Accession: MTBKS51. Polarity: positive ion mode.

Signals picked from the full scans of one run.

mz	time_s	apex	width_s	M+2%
485.473	962	4.6e1	6	-
378.297	962	4.3e1	5	-
658.487	963	1.4e2	8	-
644.579	963	1.1e2	36	-
493.423	963	1.0e2	6	-
479.415	963	9.6e1	5	-
517.430	963	8.2e1	4	-
555.425	963	6.9e1	9	-
311.925	963	4.6e1	4	-
677.644	963	4.4e1	3	-
621.581	963	1.2e2	13	-
519.447	963	1.1e2	10	-
517.419	963	9.5e1	5	-
481.434	963	9.1e1	5	-
690.641	963	8.4e1	6	-
437.362	963	8.0e1	5	-
448.362	963	7.7e1	20	-
637.612	963	7.4e1	6	-
457.338	963	6.0e1	11	-
806.511	963	5.3e1	4	-
811.462	963	4.2e1	3	-
616.552	964	1.5e2	19	-
490.409	964	1.1e2	4	-
587.495	964	1.0e2	6	-
478.420	964	1.0e2	4	-
426.379	964	1.0e2	11	-
411.347	964	9.5e1	5	-
662.625	964	9.2e1	13	-
449.366	964	8.9e1	7	-
595.575	964	8.6e1	4	-
502.413	964	8.2e1	7	-
433.332	964	7.2e1	7	-
663.439	964	4.9e1	4	-
579.538	964	1.6e2	43	-
549.493	964	1.4e2	10	-
443.325	964	8.5e1	10	-
486.376	964	6.1e1	8	-
556.432	965	1.5e2	37	-
630.564	965	1.3e2	52	-
613.499	965	1.0e2	11	-
